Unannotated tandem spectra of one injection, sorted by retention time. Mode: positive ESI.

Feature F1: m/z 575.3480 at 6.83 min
Ion m/z,Abundance
146.0240,999
147.0270,88
177.0662,780
178.0698,56
197.0782,57
236.0707,318
239.1242,58
264.0666,326
265.0701,64
277.2186,66
461.2997,65
572.3927,69
573.4198,219
573.4842,59

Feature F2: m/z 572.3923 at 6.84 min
Ion m/z,Abundance
123.0425,232
137.0573,141
146.0234,999
159.1173,281
177.0665,651
181.0847,193
185.1325,246
197.0779,165
236.0715,281
253.1444,146
264.0656,350
329.1586,171
461.2979,139
572.3964,237

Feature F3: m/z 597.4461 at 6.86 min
Ion m/z,Abundance
181.0822,40
237.1109,34
241.1200,45
301.2152,261
302.2191,45
317.2110,90
319.2256,999
320.2286,195
379.2831,740
380.2852,185
579.4388,53
594.4393,36
595.4326,162
597.4449,71

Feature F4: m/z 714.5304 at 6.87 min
Ion m/z,Abundance
123.0419,267
137.0570,110
181.0838,189
195.0976,140
209.0762,180
237.1099,164
255.1181,137
262.2550,395
306.2802,767
307.2841,188
369.1913,111
575.5037,999
576.5090,387
711.4774,227

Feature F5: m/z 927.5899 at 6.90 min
Ion m/z,Abundance
123.0417,18
151.0734,34
219.1223,59
266.1504,24
279.1571,29
319.2260,21
347.2110,24
360.2147,20
407.2406,170
408.2453,45
616.3837,168
617.3843,59
663.4064,42
927.5916,999

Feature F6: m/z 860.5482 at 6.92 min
Ion m/z,Abundance
804.4869,26
805.4885,12
858.5344,74
860.5482,999

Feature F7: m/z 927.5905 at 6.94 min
Ion m/z,Abundance
123.0399,53
151.0692,45
181.0851,50
254.0836,162
255.0814,48
266.1515,111
279.1570,195
295.1513,49
407.2410,137
597.4498,50
663.4103,161
664.4111,79
860.5491,65
927.5906,999

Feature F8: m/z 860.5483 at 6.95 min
Ion m/z,Abundance
804.4846,31
805.4882,12
858.5330,154
860.5480,999

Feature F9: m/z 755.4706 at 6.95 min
Ion m/z,Abundance
123.0415,37
137.0562,25
181.0838,21
184.0741,55
193.0827,24
255.0654,22
255.1227,23
301.0703,25
319.0817,26
357.1356,29
431.2079,30
699.4125,37
753.4568,65
755.4698,999

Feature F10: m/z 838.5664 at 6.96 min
Ion m/z,Abundance
338.1395,294
356.1488,420
374.1604,217
384.1454,487
402.1549,999
403.1590,319
412.2111,199
420.1671,388
430.1503,179
440.2069,278
448.1621,506
458.2189,579
504.2259,207
514.2827,369

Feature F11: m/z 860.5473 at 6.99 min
Ion m/z,Abundance
415.1766,51
471.2386,38
527.2993,36
802.4689,23
804.4858,19
858.5326,490
860.5472,999

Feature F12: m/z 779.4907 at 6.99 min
Ion m/z,Abundance
721.4108,17
722.4116,12
723.4277,39
724.4307,17
777.4755,309
779.4912,999

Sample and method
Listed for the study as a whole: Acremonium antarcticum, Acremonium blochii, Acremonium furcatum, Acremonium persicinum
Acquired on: impact HD
Preparation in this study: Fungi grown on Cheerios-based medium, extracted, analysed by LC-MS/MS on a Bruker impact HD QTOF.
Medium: Cheerios-based medium
Method: LC-MS/MS, Bruker impact HD
Study: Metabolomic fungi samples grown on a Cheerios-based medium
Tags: Metabolomic, fungi, Microbes, Cheerios
